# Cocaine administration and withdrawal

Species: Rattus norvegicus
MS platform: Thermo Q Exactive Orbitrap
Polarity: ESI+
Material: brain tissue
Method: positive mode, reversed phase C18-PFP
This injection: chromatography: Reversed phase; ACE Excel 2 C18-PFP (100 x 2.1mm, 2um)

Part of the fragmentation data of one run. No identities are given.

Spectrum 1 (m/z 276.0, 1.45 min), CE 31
mz_values <- c(258.1, 145.1)
intensity_values <- c(100.0, 28.5)

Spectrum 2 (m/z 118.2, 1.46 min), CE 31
mz_values <- c(72.1)
intensity_values <- c(100.0)

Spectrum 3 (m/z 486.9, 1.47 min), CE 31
mz_values <- c(467.9, 429.4, 423.3, 412.7, 224.2, 223.1, 206.3, 194.1, 176.1, 153.1, 152.1)
intensity_values <- c(2.5, 7.2, 3.0, 2.2, 12.7, 100.0, 2.5, 3.6, 2.9, 3.4, 30.6)

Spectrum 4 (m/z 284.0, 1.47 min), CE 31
mz_values <- c(152.1)
intensity_values <- c(100.0)

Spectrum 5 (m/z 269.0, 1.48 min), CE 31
mz_values <- c(137.1)
intensity_values <- c(100.0)

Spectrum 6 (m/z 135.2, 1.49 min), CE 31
mz_values <- c(89.1)
intensity_values <- c(100.0)

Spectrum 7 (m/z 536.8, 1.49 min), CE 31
mz_values <- c(401.0, 268.9)
intensity_values <- c(3.4, 100.0)

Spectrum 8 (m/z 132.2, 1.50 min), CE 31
mz_values <- c(86.1)
intensity_values <- c(100.0)

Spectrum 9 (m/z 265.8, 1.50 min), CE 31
mz_values <- c(257.2, 255.8, 251.0, 249.9, 249.0, 248.1, 247.2, 238.2, 237.1, 234.0, 229.1, 223.9, 223.2, 222.2, 220.2, 219.0, 209.1, 207.2, 206.3, 205.3, 194.1, 192.2, 191.0, 190.0, 187.1, 182.3, 180.2, 179.2, 177.2, 176.1, 162.1, 149.2, 135.2, 132.1, 131.0, 122.1)
intensity_values <- c(11.4, 5.6, 100.0, 4.9, 12.4, 19.0, 29.5, 6.0, 19.7, 39.7, 4.3, 6.7, 11.5, 4.9, 15.8, 32.0, 5.4, 5.6, 9.4, 6.2, 7.4, 18.2, 95.6, 15.7, 4.0, 4.0, 41.3, 6.9, 5.7, 26.1, 5.8, 3.9, 10.2, 10.7, 21.4, 11.6)

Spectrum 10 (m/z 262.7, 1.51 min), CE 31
mz_values <- c(248.9, 246.2, 245.0, 244.2, 236.3, 235.2, 234.1, 232.9, 232.0, 230.9, 226.2, 220.2, 219.1, 218.1, 216.9, 216.1, 212.9, 206.1, 205.0, 204.2, 203.2, 202.2, 192.2, 191.1, 189.2, 186.9, 178.1, 172.9, 165.2, 162.2, 156.1, 152.1, 150.3, 131.2, 120.1, 102.3)
intensity_values <- c(15.0, 15.2, 40.8, 58.6, 15.4, 16.3, 25.9, 12.9, 14.1, 100.0, 10.5, 11.2, 34.7, 24.6, 21.2, 91.7, 13.6, 21.3, 14.2, 59.4, 14.6, 14.0, 11.9, 20.2, 13.1, 19.7, 20.4, 40.8, 12.4, 18.3, 11.8, 10.8, 10.5, 25.5, 11.3, 10.3)

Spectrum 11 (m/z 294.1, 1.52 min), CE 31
mz_values <- c(276.1)
intensity_values <- c(100.0)

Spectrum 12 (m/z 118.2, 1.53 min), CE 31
mz_values <- c(72.1)
intensity_values <- c(100.0)

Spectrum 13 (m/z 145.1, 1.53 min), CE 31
mz_values <- c(127.0, 103.1, 99.1, 86.2, 85.1)
intensity_values <- c(47.7, 4.9, 3.1, 6.7, 100.0)

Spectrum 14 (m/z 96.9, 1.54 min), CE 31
mz_values <- c(79.2, 69.2, 68.4, 55.1)
intensity_values <- c(30.4, 100.0, 3.0, 18.0)

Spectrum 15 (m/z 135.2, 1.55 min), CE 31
mz_values <- c(89.2)
intensity_values <- c(100.0)

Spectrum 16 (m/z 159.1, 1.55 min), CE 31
mz_values <- c(141.0, 117.1, 100.1, 99.1)
intensity_values <- c(20.3, 11.2, 63.7, 100.0)

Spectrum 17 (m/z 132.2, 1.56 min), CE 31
mz_values <- c(86.1)
intensity_values <- c(100.0)

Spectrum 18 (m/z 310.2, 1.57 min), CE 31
mz_values <- c(214.2, 213.1, 195.0, 167.1, 126.1, 116.2, 98.1)
intensity_values <- c(5.6, 100.0, 33.5, 2.1, 14.1, 10.1, 4.2)

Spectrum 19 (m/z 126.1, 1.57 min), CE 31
mz_values <- c(109.1)
intensity_values <- c(100.0)

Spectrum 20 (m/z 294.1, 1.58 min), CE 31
mz_values <- c(276.1)
intensity_values <- c(100.0)

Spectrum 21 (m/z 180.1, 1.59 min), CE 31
mz_values <- c(180.2, 165.2, 164.1, 163.0, 162.1, 161.1, 153.1, 152.2, 151.1, 149.1, 145.1, 138.2, 137.1, 136.1, 135.1, 134.1, 133.1, 132.2, 124.3, 123.2, 110.1, 105.1)
intensity_values <- c(62.3, 10.0, 2.9, 75.5, 51.9, 7.0, 2.3, 13.7, 5.9, 2.1, 4.6, 27.8, 100.0, 4.1, 36.5, 42.5, 30.7, 2.5, 2.3, 2.2, 31.0, 4.1)

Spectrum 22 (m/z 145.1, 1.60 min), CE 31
mz_values <- c(127.0, 103.2, 99.1, 86.1, 85.1)
intensity_values <- c(46.1, 4.9, 3.4, 6.9, 100.0)

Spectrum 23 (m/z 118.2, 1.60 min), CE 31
mz_values <- c(72.1)
intensity_values <- c(100.0)

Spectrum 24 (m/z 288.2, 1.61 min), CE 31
mz_values <- c(270.1)
intensity_values <- c(100.0)

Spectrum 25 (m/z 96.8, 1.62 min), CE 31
mz_values <- c(82.2, 79.1, 76.2, 69.2, 68.2, 55.1)
intensity_values <- c(8.6, 86.0, 8.3, 100.0, 13.1, 23.1)

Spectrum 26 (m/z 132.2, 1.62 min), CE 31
mz_values <- c(86.1)
intensity_values <- c(100.0)

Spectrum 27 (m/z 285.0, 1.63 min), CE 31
mz_values <- c(153.1)
intensity_values <- c(100.0)

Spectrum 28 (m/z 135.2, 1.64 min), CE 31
mz_values <- c(89.2)
intensity_values <- c(100.0)

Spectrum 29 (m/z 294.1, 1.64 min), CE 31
mz_values <- c(276.1, 210.2)
intensity_values <- c(100.0, 11.0)

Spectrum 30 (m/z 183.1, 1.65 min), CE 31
mz_values <- c(183.1, 166.1, 165.1, 156.2, 155.0, 152.1, 136.2, 135.2, 134.0, 126.0)
intensity_values <- c(2.6, 2.3, 5.4, 6.4, 100.0, 3.0, 3.0, 6.5, 3.4, 6.3)
